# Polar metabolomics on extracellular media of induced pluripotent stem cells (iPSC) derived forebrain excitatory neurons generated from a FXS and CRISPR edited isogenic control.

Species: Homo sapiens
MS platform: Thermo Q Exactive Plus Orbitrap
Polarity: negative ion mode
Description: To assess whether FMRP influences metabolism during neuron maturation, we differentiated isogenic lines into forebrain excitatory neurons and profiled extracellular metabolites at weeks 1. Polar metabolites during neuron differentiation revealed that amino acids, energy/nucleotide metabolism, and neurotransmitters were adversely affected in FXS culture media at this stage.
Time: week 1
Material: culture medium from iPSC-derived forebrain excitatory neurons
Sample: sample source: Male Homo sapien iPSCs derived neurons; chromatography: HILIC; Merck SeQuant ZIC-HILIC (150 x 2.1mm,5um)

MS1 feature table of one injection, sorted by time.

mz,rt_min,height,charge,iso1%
214.109,2.95,3.5e4,-,-
98.948,2.98,9.0e4,-,-
90.970,2.98,5.2e4,-,-
198.539,2.98,4.9e4,-,-
140.071,2.98,4.0e4,-,-
163.050,2.98,3.0e4,-,-
99.008,3.03,2.8e4,-,-
88.039,3.05,5.9e4,-,-
217.084,3.05,5.2e4,-,-
124.062,3.07,8.1e4,-,-
219.089,3.07,7.7e4,-,-
176.065,3.07,5.4e4,-,-
211.097,3.07,5.1e4,-,-
160.087,3.07,4.9e4,-,-
147.075,3.07,4.1e4,-,-
185.154,3.07,3.9e4,-,-
186.067,3.10,5.3e4,-,-
208.062,3.10,4.4e4,-,-
129.045,3.10,4.3e4,-,-
256.095,3.10,3.4e4,-,-
241.072,3.10,3.3e4,-,-
398.045,3.10,3.1e4,-,-
168.041,3.12,4.3e4,-,-
125.071,3.12,4.2e4,-,-
124.039,3.12,4.1e4,-,-
117.020,3.15,2.2e5,-,-
104.024,3.15,1.5e5,-,-
127.050,3.15,1.3e5,-,-
109.003,3.15,1.1e5,-,-
187.081,3.15,8.1e4,-,-
112.050,3.15,7.4e4,-,-
141.030,3.15,7.3e4,-,-
121.003,3.15,7.0e4,-,-
76.987,3.15,6.9e4,-,-
242.068,3.15,6.6e4,-,-
174.041,3.15,6.5e4,-,-
141.020,3.15,6.5e4,-,-
215.068,3.15,6.4e4,-,-
149.071,3.15,6.3e4,-,-
216.052,3.15,6.3e4,-,-
72.008,3.15,6.2e4,-,-
152.082,3.15,6.0e4,-,-
119.048,3.15,5.9e4,-,-
148.070,3.15,5.9e4,-,-
123.038,3.15,5.9e4,-,-
139.061,3.15,5.7e4,-,-
182.056,3.15,5.6e4,-,-
151.070,3.15,5.4e4,-,-
133.991,3.15,5.3e4,-,-
93.027,3.15,5.2e4,-,-
168.077,3.15,5.0e4,-,-
190.081,3.15,4.8e4,-,-
215.105,3.15,4.6e4,-,-
85.039,3.15,4.4e4,-,-
145.059,3.15,4.4e4,-,-
153.066,3.15,4.2e4,-,-
124.059,3.15,4.0e4,-,-
211.082,3.15,3.2e4,-,-
235.083,3.15,3.2e4,-,-
176.020,3.17,2.4e5,-,-
79.956,3.17,9.2e4,-,-
126.929,3.17,6.8e4,-,-
93.019,3.17,6.8e4,-,-
158.081,3.17,6.2e4,-,-
121.014,3.17,4.2e4,-,-
251.069,3.17,3.2e4,-,-
752.144,3.19,2.1e5,1,42
95.979,3.19,3.7e4,-,-
248.973,3.19,3.6e4,-,-
564.137,3.19,3.4e4,-,-
487.144,3.19,2.8e4,-,-
774.126,3.22,8.0e4,-,-
356.048,3.22,7.2e4,-,-
534.107,3.22,6.3e4,-,-
352.041,3.24,1.1e5,-,-
134.894,3.24,8.5e4,-,-
176.522,3.24,6.6e4,-,-
157.086,3.24,5.4e4,-,-
164.021,3.24,3.3e4,-,-
376.034,3.24,3.3e4,-,-
128.927,3.27,1.3e5,-,-
83.948,3.27,1.1e5,-,-
145.059,3.27,5.4e4,-,-
165.018,3.27,4.4e4,-,-
284.127,3.27,3.8e4,-,-
254.080,3.27,3.1e4,-,-
367.028,3.27,3.0e4,-,-
138.019,3.29,8.2e4,-,-
128.979,3.29,4.1e4,-,-
258.135,3.29,3.7e4,-,-
248.115,3.29,2.9e4,-,-
126.930,3.31,1.5e5,-,-
128.928,3.31,1.0e5,-,-
375.031,3.31,7.8e4,-,-
122.043,3.31,3.9e4,-,-
242.566,3.34,7.0e4,-,-
220.101,3.34,3.0e4,-,-
100.003,3.36,8.3e4,-,-
72.992,3.36,6.9e4,-,-
460.063,3.36,6.8e4,1,17
126.055,3.36,5.3e4,-,-
103.998,3.36,4.1e4,-,-
153.066,3.36,4.0e4,-,-
189.096,3.36,3.8e4,-,-
164.890,3.36,3.7e4,-,-
438.027,3.36,3.4e4,-,-
269.249,3.36,3.0e4,-,-
227.104,3.39,1.2e5,-,-
220.084,3.39,1.1e5,-,-
170.081,3.39,1.1e5,-,-
121.059,3.39,1.0e5,-,-
135.038,3.39,9.4e4,-,-
178.073,3.39,9.1e4,-,-
188.082,3.39,7.4e4,-,-
163.112,3.39,6.5e4,-,-
211.081,3.39,5.8e4,-,-
151.070,3.39,5.5e4,-,-
221.068,3.39,5.3e4,-,-
188.046,3.39,4.8e4,-,-
84.044,3.39,4.5e4,-,-
71.012,3.39,4.2e4,-,-
232.120,3.39,2.9e4,-,-
134.054,3.41,7.2e4,-,-
190.081,3.41,5.6e4,-,-
186.113,3.41,5.3e4,-,-
123.038,3.41,4.5e4,-,-
175.098,3.41,4.5e4,-,-
157.086,3.41,3.4e4,-,-
233.155,3.41,3.0e4,-,-
271.131,3.41,3.2e4,-,-
526.033,3.41,2.9e4,-,-
110.071,3.43,5.7e4,-,-
186.067,3.43,5.6e4,-,-
245.116,3.43,4.8e4,-,-
272.115,3.43,3.0e4,-,-
117.020,3.46,2.5e5,-,-
176.082,3.46,1.8e5,-,-
201.089,3.46,1.3e5,-,-
214.109,3.46,7.1e4,-,-
92.013,3.46,6.6e4,-,-
141.020,3.46,5.5e4,-,-
99.007,3.46,5.3e4,-,-
174.030,3.46,5.2e4,-,-
171.030,3.46,4.9e4,-,-
117.055,3.46,4.8e4,-,-
174.086,3.46,4.7e4,-,-
192.088,3.46,4.2e4,-,-
163.025,3.46,4.1e4,-,-
236.078,3.46,3.1e4,-,-
106.980,3.48,1.4e5,-,-
213.078,3.48,1.3e5,-,-
119.035,3.48,1.2e5,-,-
146.046,3.48,1.1e5,-,-
189.041,3.48,9.6e4,-,-
137.071,3.48,9.4e4,-,-
106.036,3.48,8.8e4,-,-
176.093,3.48,7.7e4,-,-
148.070,3.48,7.7e4,-,-
131.060,3.48,7.5e4,-,-
152.082,3.48,7.4e4,-,-
76.987,3.48,6.9e4,-,-
107.060,3.48,6.3e4,-,-
268.095,3.48,5.9e4,-,-
204.052,3.48,5.9e4,-,-
119.048,3.48,5.8e4,-,-
79.956,3.48,5.7e4,-,-
224.057,3.48,5.6e4,-,-
265.121,3.48,5.1e4,-,-
124.059,3.48,5.0e4,-,-
258.111,3.48,5.0e4,-,-
211.097,3.48,5.0e4,-,-
165.030,3.48,4.8e4,-,-
121.014,3.48,4.7e4,-,-
85.039,3.48,4.1e4,-,-
245.079,3.48,4.0e4,-,-
305.127,3.48,3.6e4,-,-
233.104,3.48,3.5e4,-,-
260.079,3.48,3.3e4,-,-
293.116,3.48,3.2e4,-,-
129.018,3.51,9.7e4,-,-
112.984,3.53,4.0e4,-,-
192.088,3.58,5.8e4,-,-
127.014,3.58,4.8e4,-,-
194.056,3.58,3.7e4,-,-
203.068,3.58,3.1e4,-,-
117.020,3.60,2.0e5,-,-
178.061,3.60,1.9e5,-,-
257.116,3.60,1.2e5,-,-
240.089,3.60,1.1e5,-,-
149.082,3.60,9.4e4,-,-
170.071,3.60,8.7e4,-,-
207.088,3.60,7.0e4,-,-
93.019,3.60,6.8e4,-,-
238.073,3.60,6.8e4,-,-
217.084,3.60,6.3e4,-,-
215.057,3.60,6.1e4,-,-
208.062,3.60,5.9e4,-,-
173.065,3.60,5.6e4,-,-
252.089,3.60,5.4e4,-,-
110.071,3.60,5.3e4,-,-
